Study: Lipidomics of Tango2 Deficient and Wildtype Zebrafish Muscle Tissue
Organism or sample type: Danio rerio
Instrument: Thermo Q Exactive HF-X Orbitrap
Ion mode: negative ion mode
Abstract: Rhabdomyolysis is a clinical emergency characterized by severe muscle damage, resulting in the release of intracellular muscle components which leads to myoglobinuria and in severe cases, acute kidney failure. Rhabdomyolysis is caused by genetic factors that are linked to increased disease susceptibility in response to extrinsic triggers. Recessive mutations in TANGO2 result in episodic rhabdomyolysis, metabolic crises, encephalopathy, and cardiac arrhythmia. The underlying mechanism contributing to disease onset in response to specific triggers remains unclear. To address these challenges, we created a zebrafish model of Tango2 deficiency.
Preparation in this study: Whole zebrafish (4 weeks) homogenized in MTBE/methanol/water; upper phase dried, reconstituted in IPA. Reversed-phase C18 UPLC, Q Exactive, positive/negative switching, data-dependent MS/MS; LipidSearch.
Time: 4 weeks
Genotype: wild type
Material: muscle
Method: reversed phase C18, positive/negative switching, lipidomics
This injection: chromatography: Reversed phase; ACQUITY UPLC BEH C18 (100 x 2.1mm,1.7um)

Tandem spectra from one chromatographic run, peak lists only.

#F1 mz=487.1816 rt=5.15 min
73.0397 : 27
85.0397 : 4
125.8725 : 45
126.8802 : 20
155.8839 : 5
157.8626 : 10
173.0574 : 4
259.1068 : 42
414.1661 : 100
487.1843 : 25

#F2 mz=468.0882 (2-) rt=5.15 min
60.7747 : 4
125.8725 : 9
126.8801 : 3
157.8624 : 3
160.8421 : 3
162.8386 : 100
164.8354 : 3
215.7060 : 17
395.1219 : 27
468.0881 : 29

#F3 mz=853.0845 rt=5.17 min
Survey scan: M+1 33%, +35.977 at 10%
60.9279 : 44
135.8215 : 15
137.9713 : 17
213.0154 : 19
301.7084 : 34
339.1820 : 17
701.6101 : 27
773.4515 : 19
853.0930 : 100

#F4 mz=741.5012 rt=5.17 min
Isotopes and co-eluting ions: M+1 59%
59.9705 : 9
65.0520 : 8
227.2015 : 100
446.4717 : 8
741.5012 : 37

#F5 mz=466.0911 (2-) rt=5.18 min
160.8416 : 100
162.8383 : 4
215.7151 : 7
431.1216 : 2
466.0911 : 26

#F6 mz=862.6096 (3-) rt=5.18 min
702.2331 : 100

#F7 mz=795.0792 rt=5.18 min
60.9250 : 11
279.2337 : 100
280.2367 : 73
281.2476 : 18
513.2917 : 7
514.2960 : 8
542.0146 : 7
708.0546 : 6
722.2320 : 7
795.0767 : 23

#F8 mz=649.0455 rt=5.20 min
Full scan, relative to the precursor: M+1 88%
69.8830 : 1
213.0143 : 2
215.1870 : 21
277.1964 : 2
347.0132 : 2
387.0247 : 2
435.0235 : 23
580.0531 : 3
629.0396 : 3
649.0461 : 100

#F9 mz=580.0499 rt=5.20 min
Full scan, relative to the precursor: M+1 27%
60.9281 : 1
60.9313 : 1
215.1418 : 2
215.1750 : 7
215.2092 : 2
367.0361 : 9
491.0439 : 2
559.0379 : 2
560.0459 : 2
580.0501 : 100

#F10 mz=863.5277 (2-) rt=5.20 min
367.0144 : 45
435.0205 : 100
580.0496 : 37
650.0540 : 49
702.4917 : 43
702.6072 : 51
1490.7799 : 39

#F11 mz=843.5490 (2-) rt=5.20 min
219.0121 : 38
329.2479 : 44
513.2877 : 8
557.2819 : 8
843.5461 : 100
1036.5548 : 8
1039.7982 : 9
1332.2723 : 10
1447.3044 : 9
1604.1379 : 10

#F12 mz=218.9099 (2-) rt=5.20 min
129.8663 : 15
160.8415 : 100
170.9868 : 17
174.9897 : 39
175.0370 : 12
178.9925 : 19
190.9913 : 13
198.9817 : 19
198.9997 : 25
201.8346 : 17

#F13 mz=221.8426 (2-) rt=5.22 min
162.8386 : 21
176.8369 : 2
201.8789 : 1
202.8874 : 1
203.8322 : 1
203.8758 : 1
204.8830 : 1
215.0439 : 3
215.0704 : 1
221.8425 : 100

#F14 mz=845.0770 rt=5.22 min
215.9902 : 100
240.7979 : 8
537.6208 : 10
845.0746 : 19

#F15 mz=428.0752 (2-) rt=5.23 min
60.7404 : 3
127.8696 : 2
160.8416 : 100
215.9920 : 13
301.7067 : 2
393.1043 : 3
428.0752 : 31

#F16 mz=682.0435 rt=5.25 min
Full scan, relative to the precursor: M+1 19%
143.0106 : 22
213.0141 : 41
218.1108 : 8
218.1370 : 16
239.0104 : 6
318.9583 : 6
452.9660 : 8
453.0339 : 100
650.0550 : 7
682.0431 : 46

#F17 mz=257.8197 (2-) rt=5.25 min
215.4541 : 4
219.8455 : 47
221.8425 : 100
257.8193 : 3

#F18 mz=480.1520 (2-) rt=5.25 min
60.7848 : 7
125.8722 : 30
126.8800 : 12
155.8821 : 4
157.8625 : 11
196.0378 : 11
215.6323 : 44
255.2337 : 7
283.2647 : 100
407.1212 : 70

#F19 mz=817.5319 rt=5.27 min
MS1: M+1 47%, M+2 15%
64.0681 : 4
96.9592 : 5
176.7898 : 5
259.2443 : 9
303.2334 : 100
513.2872 : 15
817.5328 : 72

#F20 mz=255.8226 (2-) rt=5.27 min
215.9408 : 2
219.8455 : 100

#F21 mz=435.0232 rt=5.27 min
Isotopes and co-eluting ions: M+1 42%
143.1730 : 1
154.0543 : 1
217.0046 : 4
306.9986 : 1
327.0058 : 3
347.0134 : 3
367.6865 : 1
395.0078 : 1
415.0208 : 3
435.0233 : 100

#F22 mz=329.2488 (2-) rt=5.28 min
59.0129 : 23
60.6607 : 23
216.9762 : 45
217.0029 : 49
240.9890 : 15
268.9843 : 28
285.2615 : 20
288.9928 : 39
308.9960 : 21
329.2494 : 100

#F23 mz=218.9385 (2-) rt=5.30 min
129.8665 : 12
160.8417 : 100
170.9871 : 12
174.9894 : 25
178.9925 : 12
190.9914 : 9
198.9812 : 14
198.9997 : 19
201.8351 : 10
215.7764 : 36

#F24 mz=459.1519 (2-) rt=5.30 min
60.7451 : 7
69.3674 : 3
215.9604 : 8
215.9868 : 20
222.8515 : 4
245.0907 : 100
301.6621 : 3
358.9940 : 3
398.9976 : 5
459.1523 : 31

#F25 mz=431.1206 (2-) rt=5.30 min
126.8802 : 15
162.8387 : 87
164.8358 : 31
173.0578 : 50
199.0375 : 65
215.7316 : 27
215.7579 : 24
231.0755 : 100
390.9929 : 15
411.0052 : 19

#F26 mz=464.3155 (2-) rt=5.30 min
60.9261 : 11
60.9293 : 7
78.9581 : 76
140.0114 : 49
158.8464 : 60
160.8420 : 22
162.8383 : 10
196.0380 : 67
267.2695 : 44
464.3147 : 100

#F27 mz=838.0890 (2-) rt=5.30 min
60.9225 : 76
60.9256 : 66
184.3256 : 42
284.2708 : 46
381.0276 : 47
570.9150 : 43
701.4527 : 100
838.0845 : 46

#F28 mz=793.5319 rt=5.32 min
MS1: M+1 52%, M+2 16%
60.9261 : 5
96.9591 : 4
187.0257 : 3
279.2333 : 100
281.2500 : 3
301.7033 : 8
318.7113 : 3
513.2908 : 10
701.3555 : 5
793.5305 : 42

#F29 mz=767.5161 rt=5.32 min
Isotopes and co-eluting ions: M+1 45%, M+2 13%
60.9259 : 3
96.9590 : 3
253.2177 : 100
255.2343 : 3
348.1013 : 2
513.2897 : 7
701.5097 : 2
767.5172 : 42

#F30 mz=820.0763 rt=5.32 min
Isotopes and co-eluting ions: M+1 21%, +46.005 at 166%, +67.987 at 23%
60.9250 : 32
73.9319 : 11
116.0529 : 11
124.0864 : 12
153.1787 : 11
171.0051 : 12
301.7034 : 34
579.8895 : 13
701.6386 : 13
820.0751 : 100

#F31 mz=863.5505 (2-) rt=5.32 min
60.7976 : 27
94.3355 : 15
123.3364 : 13
126.9106 : 12
213.0150 : 23
215.5554 : 64
215.5816 : 100
317.0253 : 14
400.7337 : 14
599.9284 : 13

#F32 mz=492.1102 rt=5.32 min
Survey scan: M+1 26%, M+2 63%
125.9365 : 8
162.8385 : 87
184.8773 : 14
202.8874 : 15
220.8533 : 100
223.8400 : 16
383.1019 : 14
433.1168 : 15
456.1320 : 50

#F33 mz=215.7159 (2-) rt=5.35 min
60.5741 : 2
122.8937 : 3
125.8725 : 100
126.8802 : 8
157.8626 : 28
159.0424 : 2
166.9926 : 3
170.8706 : 4
194.9882 : 5
219.0862 : 3

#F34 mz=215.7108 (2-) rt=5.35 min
60.7926 : 2
125.8724 : 100
126.8805 : 9
157.8626 : 31
166.9920 : 3
170.8702 : 5
194.9872 : 5

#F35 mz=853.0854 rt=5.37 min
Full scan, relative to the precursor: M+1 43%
213.0166 : 17
483.5055 : 14
579.4391 : 16
853.0869 : 100

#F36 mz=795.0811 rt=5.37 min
60.9262 : 9
60.9294 : 5
96.9592 : 5
279.2332 : 100
280.2364 : 63
281.2456 : 9
513.2854 : 5
514.2925 : 6
702.1997 : 5
795.0814 : 14

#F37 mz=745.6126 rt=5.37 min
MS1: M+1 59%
60.9234 : 84
60.9264 : 100
279.8272 : 77
303.7954 : 71
314.3140 : 58
361.9028 : 61
376.9126 : 64
474.5518 : 79
702.1846 : 75
702.5266 : 78

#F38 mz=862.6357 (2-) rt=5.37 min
60.9229 : 68
82.4542 : 35
95.6147 : 34
157.8542 : 39
188.1151 : 38
213.0135 : 100
350.1499 : 33
486.8454 : 33
631.0727 : 37
702.6340 : 44

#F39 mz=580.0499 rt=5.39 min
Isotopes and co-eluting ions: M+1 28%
60.9267 : 1
304.3611 : 1
367.0347 : 7
489.5782 : 1
491.0474 : 2
559.0374 : 2
560.0419 : 2
580.0500 : 100

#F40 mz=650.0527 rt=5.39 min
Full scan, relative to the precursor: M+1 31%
60.9263 : 7
60.9294 : 5
82.8845 : 4
213.0147 : 13
348.0145 : 4
367.0163 : 4
435.0240 : 12
436.0272 : 5
637.1239 : 4
650.0504 : 100

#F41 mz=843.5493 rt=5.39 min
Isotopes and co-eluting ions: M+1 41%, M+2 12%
96.9594 : 22
152.0736 : 15
212.2651 : 14
213.0168 : 17
219.1092 : 62
329.2480 : 100
513.2864 : 21
562.4099 : 18
843.5487 : 70

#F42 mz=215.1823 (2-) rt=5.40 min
122.8934 : 5
125.8725 : 100
126.8801 : 6
128.9946 : 5
157.8625 : 30
166.9921 : 9
170.8704 : 4
182.8602 : 8
194.9878 : 17
219.1030 : 3

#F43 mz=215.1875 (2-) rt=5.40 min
122.8935 : 5
125.8724 : 100
126.8802 : 8
128.9947 : 3
157.8626 : 30
166.9924 : 7
170.8706 : 5
182.8596 : 9
194.9878 : 15
219.1096 : 5

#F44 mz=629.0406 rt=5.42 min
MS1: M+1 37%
108.1242 : 2
160.8411 : 2
218.9410 : 8
370.7858 : 2
416.0297 : 2
481.0032 : 3
609.0305 : 3
629.0394 : 100

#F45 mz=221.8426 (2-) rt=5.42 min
154.9918 : 1
161.8932 : 1
162.8386 : 15
176.8368 : 2
186.8734 : 1
203.8315 : 2
203.8748 : 1
204.8839 : 1
219.8452 : 1
221.8425 : 100

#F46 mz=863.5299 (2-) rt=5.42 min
131.2222 : 34
184.2238 : 32
367.0128 : 40
432.1873 : 35
435.0198 : 100
580.0503 : 50
701.7558 : 47
701.8759 : 63
1072.3076 : 46
1583.7118 : 42

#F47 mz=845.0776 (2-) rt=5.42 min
60.9240 : 100
126.3583 : 49
127.0858 : 42
274.3800 : 47
301.7086 : 92
307.7585 : 40
329.2495 : 62
701.9260 : 69
845.0717 : 97

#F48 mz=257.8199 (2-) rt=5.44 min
219.8454 : 47
221.8425 : 100
257.8187 : 3

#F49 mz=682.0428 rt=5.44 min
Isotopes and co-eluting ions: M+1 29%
143.0105 : 22
213.0144 : 41
229.0100 : 10
239.0103 : 7
330.0040 : 5
349.9231 : 5
453.0340 : 100
650.0498 : 8
655.3029 : 5
682.0408 : 50

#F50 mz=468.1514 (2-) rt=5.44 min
60.9268 : 8
125.8726 : 42
126.8807 : 17
141.8673 : 6
155.8827 : 7
157.8620 : 11
160.8416 : 5
162.8389 : 69
168.8914 : 9
395.1216 : 100

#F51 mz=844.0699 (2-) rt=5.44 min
60.9261 : 72
60.9292 : 39
63.2717 : 34
64.4566 : 30
86.1884 : 33
88.8170 : 37
120.4684 : 31
181.1148 : 32
329.2508 : 100
348.8804 : 36

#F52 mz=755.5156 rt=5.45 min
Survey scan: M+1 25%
60.9250 : 32
141.8828 : 12
214.9946 : 15
241.2172 : 100
263.8951 : 15
382.0152 : 12
389.7726 : 14
701.3750 : 26
731.4005 : 14
755.5120 : 49

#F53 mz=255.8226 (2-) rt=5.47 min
219.8455 : 100

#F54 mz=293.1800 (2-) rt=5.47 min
60.5766 : 2
92.9946 : 2
96.9592 : 51
103.9192 : 2
219.0201 : 3
242.9886 : 1
244.9834 : 1
252.9898 : 4
272.9977 : 5
293.1798 : 100

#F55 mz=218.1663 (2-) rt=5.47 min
60.7485 : 4
127.8695 : 100
128.8779 : 7
158.8458 : 4
159.8596 : 27
170.9870 : 4
174.9898 : 7
181.8966 : 7
198.9813 : 4
215.9548 : 14

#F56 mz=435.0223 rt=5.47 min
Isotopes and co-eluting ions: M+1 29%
60.9282 : 1
301.7034 : 2
307.0029 : 1
327.0041 : 2
347.0107 : 3
367.0210 : 1
374.9924 : 1
395.0099 : 1
415.0221 : 2
435.0232 : 100

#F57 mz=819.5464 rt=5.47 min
60.9248 : 88
175.1356 : 36
182.0219 : 43
301.7098 : 69
305.2509 : 100
702.3934 : 52
819.5438 : 81

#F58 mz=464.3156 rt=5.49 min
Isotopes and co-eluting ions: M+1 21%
78.9581 : 79
122.0005 : 4
140.0112 : 51
152.9952 : 6
160.8414 : 5
196.0379 : 71
215.7771 : 16
267.2698 : 48
403.2657 : 7
464.3154 : 100

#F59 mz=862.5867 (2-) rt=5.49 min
60.4116 : 19
60.5776 : 36
64.1553 : 19
64.5527 : 21
68.6660 : 26
109.4269 : 19
213.0147 : 50
219.0146 : 100
291.9005 : 19
770.6097 : 21

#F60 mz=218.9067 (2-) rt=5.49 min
129.8665 : 27
160.8416 : 100
170.9875 : 17
174.9897 : 64
178.9922 : 35
190.9928 : 24
198.9830 : 46
198.9985 : 42
201.8348 : 54
216.7151 : 62

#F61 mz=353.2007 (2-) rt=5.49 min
60.6802 : 5
96.9592 : 36
102.9478 : 6
146.9375 : 3
216.6975 : 24
264.9899 : 3
266.9878 : 5
312.9919 : 5
332.9980 : 6
353.2008 : 100

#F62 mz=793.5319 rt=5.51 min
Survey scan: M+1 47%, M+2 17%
60.9270 : 5
96.9592 : 3
233.0409 : 2
279.2333 : 100
301.7043 : 5
407.9581 : 2
502.3609 : 2
513.2886 : 7
701.6677 : 4
793.5316 : 44

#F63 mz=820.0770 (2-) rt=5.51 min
60.9273 : 43
103.1345 : 14
113.6026 : 16
246.8987 : 15
269.3910 : 18
301.7107 : 29
305.2478 : 75
393.4382 : 16
701.5548 : 16
820.0722 : 100

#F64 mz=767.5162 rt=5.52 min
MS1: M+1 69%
172.0231 : 9
253.2174 : 100
477.8473 : 12
666.5983 : 11
767.5194 : 50

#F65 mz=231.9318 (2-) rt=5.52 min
99.9249 : 93
100.9331 : 42
115.9198 : 50
116.9277 : 41
127.8696 : 97
142.9435 : 37
143.9515 : 40
175.9414 : 100
186.9342 : 42
187.9414 : 58

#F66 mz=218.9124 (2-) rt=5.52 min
129.8665 : 23
160.8416 : 100
170.9868 : 25
174.9895 : 72
178.9924 : 29
190.9915 : 20
198.9816 : 30
198.9996 : 34
201.8341 : 47
202.8868 : 21

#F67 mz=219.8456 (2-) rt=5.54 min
129.8666 : 2
160.8417 : 7
184.8764 : 1
201.8345 : 1
201.8796 : 1
202.8871 : 2
215.5928 : 2
219.8455 : 100

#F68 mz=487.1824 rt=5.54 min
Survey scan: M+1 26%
73.0397 : 74
85.0398 : 9
125.8725 : 17
164.8354 : 10
173.0576 : 12
218.9981 : 21
259.1069 : 100
414.1665 : 23
426.9820 : 7
487.1837 : 56

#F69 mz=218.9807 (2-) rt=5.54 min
129.8665 : 27
160.8415 : 100
170.9872 : 21
174.9897 : 43
175.0376 : 15
178.9925 : 21
198.9832 : 24
199.0003 : 29
201.8345 : 52
202.8860 : 16

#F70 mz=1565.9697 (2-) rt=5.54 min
123.7079 : 82
154.2000 : 59
164.1359 : 56
203.2665 : 67
401.4628 : 59
564.2712 : 69
602.2814 : 62
664.9182 : 61
702.5844 : 100
1598.5817 : 65

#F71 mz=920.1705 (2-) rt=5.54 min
82.0469 : 40
88.3034 : 40
90.6852 : 43
114.7813 : 40
125.4852 : 45
301.7054 : 100
421.8884 : 44
702.4827 : 83
920.1623 : 77

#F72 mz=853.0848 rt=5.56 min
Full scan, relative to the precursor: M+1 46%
60.0692 : 13
213.0140 : 29
216.7739 : 76
216.7988 : 36
279.2320 : 25
383.9400 : 15
527.0038 : 14
544.3312 : 14
853.0952 : 100

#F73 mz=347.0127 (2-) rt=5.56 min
60.9263 : 4
60.9294 : 4
73.0564 : 2
189.1032 : 4
278.9884 : 4
286.9929 : 5
306.9957 : 5
327.0092 : 21
347.0125 : 100
366.3432 : 3

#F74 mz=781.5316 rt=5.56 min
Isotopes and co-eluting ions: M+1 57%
209.8154 : 11
267.2334 : 100
436.1588 : 12
486.4889 : 12
704.2094 : 13
781.5253 : 39

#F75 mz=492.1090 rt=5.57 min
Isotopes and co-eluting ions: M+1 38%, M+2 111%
160.8416 : 86
162.8384 : 18
164.8362 : 12
184.8763 : 15
202.8423 : 12
202.8866 : 17
220.8533 : 100
433.8268 : 8
456.1319 : 65
492.1089 : 28

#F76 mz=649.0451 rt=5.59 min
213.0144 : 3
215.1855 : 23
347.0114 : 2
367.0235 : 2
387.0233 : 2
434.0266 : 2
435.0241 : 21
580.0442 : 2
629.0399 : 4
649.0462 : 100

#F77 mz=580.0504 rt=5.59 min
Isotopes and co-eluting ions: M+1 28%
60.9269 : 2
60.9299 : 2
160.8412 : 1
193.8188 : 1
301.7081 : 2
367.0353 : 9
491.0511 : 2
559.0358 : 3
560.0430 : 2
580.0500 : 100

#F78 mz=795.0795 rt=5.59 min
60.9333 : 7
96.9597 : 4
279.2333 : 100
280.2374 : 56
280.2695 : 5
281.2395 : 4
514.2941 : 9
709.4287 : 6
709.5626 : 6
795.0822 : 8

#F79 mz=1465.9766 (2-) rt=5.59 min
118.2328 : 10
216.0817 : 100
287.3768 : 10
301.7074 : 16
321.0649 : 10
639.9755 : 11

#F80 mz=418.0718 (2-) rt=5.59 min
60.7326 : 4
73.3301 : 2
99.9245 : 2
160.8416 : 5
162.8386 : 100
177.9382 : 2
216.0719 : 23
301.7008 : 4
398.4305 : 3
418.0772 : 30

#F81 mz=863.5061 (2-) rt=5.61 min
119.0173 : 7
126.5089 : 6
215.0314 : 9
215.0523 : 100
435.0195 : 16
629.0505 : 7
657.1070 : 8
689.0305 : 6

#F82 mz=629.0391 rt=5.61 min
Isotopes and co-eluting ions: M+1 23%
60.9272 : 2
60.9299 : 3
131.9044 : 2
214.9653 : 2
214.9916 : 2
215.0215 : 8
215.0580 : 10
215.0890 : 2
609.0376 : 2
629.0397 : 100

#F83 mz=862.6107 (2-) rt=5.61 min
60.5781 : 42
96.6140 : 34
110.6185 : 34
205.3705 : 34
213.0150 : 88
218.9964 : 59
219.0216 : 100
220.5982 : 39
435.0247 : 39
450.3554 : 40

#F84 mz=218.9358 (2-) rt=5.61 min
129.8660 : 16
160.8414 : 100
170.9870 : 13
174.9893 : 33
178.9921 : 18
184.8758 : 13
198.9816 : 18
199.0001 : 26
201.8344 : 33
202.8868 : 13

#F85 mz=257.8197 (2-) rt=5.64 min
219.8455 : 46
221.8425 : 100
257.8195 : 3

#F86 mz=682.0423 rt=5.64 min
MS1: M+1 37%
143.0114 : 19
176.1783 : 5
213.0143 : 34
216.0808 : 15
216.1076 : 26
229.0080 : 8
344.1749 : 4
453.0334 : 100
650.0540 : 9
682.0447 : 43

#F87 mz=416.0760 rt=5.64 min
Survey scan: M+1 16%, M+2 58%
160.8416 : 100
162.8385 : 4
381.1064 : 4
416.0755 : 31

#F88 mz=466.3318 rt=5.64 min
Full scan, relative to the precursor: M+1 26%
60.9287 : 12
78.9580 : 60
125.8723 : 5
140.0112 : 49
146.9394 : 5
160.8415 : 31
162.8379 : 6
385.8506 : 4
405.2794 : 22
466.3315 : 100

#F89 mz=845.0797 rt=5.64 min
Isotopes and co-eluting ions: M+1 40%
60.9247 : 100
463.4135 : 35
557.4517 : 38
702.3866 : 74
732.4227 : 32
776.5244 : 35
845.0742 : 48

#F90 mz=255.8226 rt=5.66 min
219.8454 : 100

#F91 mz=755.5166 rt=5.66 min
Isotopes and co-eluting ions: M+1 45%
112.8512 : 13
218.0941 : 66
241.2181 : 100
305.6775 : 13
395.9589 : 12
412.1770 : 15
535.6972 : 13
755.5108 : 37

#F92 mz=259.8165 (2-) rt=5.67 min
217.8504 : 2
218.0765 : 7
221.8425 : 100
223.8394 : 60
259.8171 : 3

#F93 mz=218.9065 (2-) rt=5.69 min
60.9262 : 15
129.8666 : 19
160.8417 : 100
170.9865 : 22
174.9896 : 54
178.9923 : 36
184.8758 : 15
198.9817 : 24
198.9993 : 30
201.8354 : 36

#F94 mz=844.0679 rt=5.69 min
60.9311 : 76
60.9345 : 77
135.0627 : 49
196.0844 : 39
285.2590 : 46
329.2501 : 100
546.2569 : 48
548.4731 : 41
701.6495 : 73
844.0716 : 55

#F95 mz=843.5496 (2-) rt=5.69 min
160.8407 : 5
285.2562 : 8
301.7147 : 7
329.2480 : 38
513.2848 : 9
711.7892 : 9
711.9304 : 10
843.5481 : 100
1100.1384 : 6
1383.1395 : 5

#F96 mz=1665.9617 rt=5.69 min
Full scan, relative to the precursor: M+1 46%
301.7141 : 59
711.9872 : 100
845.5952 : 25
1188.6025 : 26

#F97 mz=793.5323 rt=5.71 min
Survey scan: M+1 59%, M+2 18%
60.9279 : 11
96.9590 : 5
211.9489 : 4
279.2336 : 100
509.9206 : 4
513.2894 : 10
583.1252 : 4
633.3034 : 4
701.5950 : 6
793.5301 : 42

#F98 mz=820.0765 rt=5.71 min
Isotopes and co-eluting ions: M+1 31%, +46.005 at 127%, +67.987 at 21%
100.8577 : 10
134.8295 : 9
215.9738 : 100
305.2493 : 55
307.0641 : 10
325.3408 : 9
372.0769 : 12
506.6103 : 12
590.0767 : 10
820.0728 : 79

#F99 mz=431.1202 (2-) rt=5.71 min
162.8385 : 17
173.0575 : 44
199.0375 : 63
215.9366 : 9
215.9723 : 25
231.0750 : 100
301.6574 : 11
390.9935 : 13
411.0054 : 18
431.1201 : 12

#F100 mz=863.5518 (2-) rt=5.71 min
60.7497 : 37
70.3740 : 13
73.8572 : 17
116.7564 : 20
127.7848 : 17
139.3225 : 17
213.0147 : 39
215.9297 : 86
215.9563 : 100
406.1791 : 16

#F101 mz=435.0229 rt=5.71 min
215.9349 : 6
233.0070 : 1
306.9977 : 1
314.3362 : 1
327.0043 : 2
347.0106 : 2
367.0189 : 1
394.9945 : 1
415.0140 : 2
435.0233 : 100

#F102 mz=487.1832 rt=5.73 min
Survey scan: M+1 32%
73.0398 : 67
85.0399 : 7
125.8720 : 6
160.8414 : 7
173.0582 : 7
216.0405 : 50
259.1069 : 100
301.7032 : 9
302.9922 : 7
487.1834 : 66

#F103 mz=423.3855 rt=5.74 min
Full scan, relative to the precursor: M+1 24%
82.0226 : 2
125.8718 : 2
166.8323 : 3
218.9986 : 4
219.0234 : 3
342.9822 : 2
362.9920 : 2
402.9830 : 2
416.4351 : 2
423.3855 : 100

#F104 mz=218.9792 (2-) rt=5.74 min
129.8663 : 13
160.8416 : 100
170.9868 : 14
174.9895 : 37
175.0372 : 12
178.9922 : 16
198.9816 : 16
198.9999 : 20
201.8347 : 26
201.8788 : 12

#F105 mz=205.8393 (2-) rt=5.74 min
123.8771 : 2
125.8725 : 100
157.8626 : 24
160.8416 : 28
161.8494 : 26
205.8402 : 3

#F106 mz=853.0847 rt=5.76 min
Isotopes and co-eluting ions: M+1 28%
60.9263 : 16
60.9294 : 19
89.8765 : 12
99.9858 : 12
213.0140 : 21
702.0569 : 22
853.0910 : 100

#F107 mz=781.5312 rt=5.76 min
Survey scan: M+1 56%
60.9276 : 27
240.9784 : 10
267.2338 : 100
702.2390 : 19
781.5325 : 46

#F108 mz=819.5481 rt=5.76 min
305.2492 : 100
328.1081 : 12
366.7487 : 13
513.2952 : 11
608.5239 : 11
819.5444 : 47

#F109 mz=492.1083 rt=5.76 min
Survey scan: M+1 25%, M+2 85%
160.8416 : 100
162.8388 : 9
164.8365 : 4
184.8769 : 8
202.8434 : 6
202.8863 : 8
216.0624 : 44
220.8536 : 50
277.7278 : 5
456.1340 : 29

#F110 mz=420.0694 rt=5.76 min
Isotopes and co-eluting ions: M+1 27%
162.8385 : 9
164.8356 : 100
216.0526 : 15
420.0711 : 35

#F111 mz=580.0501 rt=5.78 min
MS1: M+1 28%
60.9285 : 1
367.0358 : 6
491.0477 : 1
559.0372 : 2
560.0422 : 2
574.0768 : 1
580.0502 : 100

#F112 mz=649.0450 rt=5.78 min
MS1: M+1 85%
196.9056 : 2
213.0144 : 5
240.7900 : 2
347.0118 : 2
367.0190 : 3
435.0231 : 21
498.7488 : 2
521.0192 : 2
629.0374 : 3
649.0458 : 100

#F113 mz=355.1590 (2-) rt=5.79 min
84.9378 : 10
99.9250 : 41
100.9327 : 14
115.9198 : 20
116.9277 : 100
219.0126 : 18
314.9894 : 13
334.9900 : 10
343.1595 : 7
355.1579 : 76

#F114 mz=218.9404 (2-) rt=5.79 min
129.8669 : 6
160.8417 : 100
170.9868 : 10
174.9895 : 20
178.9926 : 13
184.8761 : 6
198.9818 : 11
199.0001 : 14
201.8348 : 15
202.8868 : 7

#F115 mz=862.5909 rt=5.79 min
60.9247 : 100
213.0137 : 92
306.7025 : 38
395.9856 : 38
492.5390 : 39
702.0220 : 63
702.1422 : 43

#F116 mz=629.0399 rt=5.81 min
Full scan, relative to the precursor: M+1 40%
60.9297 : 5
118.9500 : 2
214.9917 : 2
215.0181 : 8
215.0545 : 12
215.0832 : 2
215.1130 : 2
266.2713 : 2
294.2548 : 2
629.0391 : 100

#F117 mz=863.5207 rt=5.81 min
66.0248 : 22
213.0143 : 65
219.1224 : 100
757.4160 : 24

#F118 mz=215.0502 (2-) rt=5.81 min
122.8937 : 8
125.8725 : 100
126.8806 : 9
153.1278 : 8
157.8627 : 25
166.9925 : 17
182.8597 : 41
194.9875 : 30
195.0068 : 8
219.1222 : 11
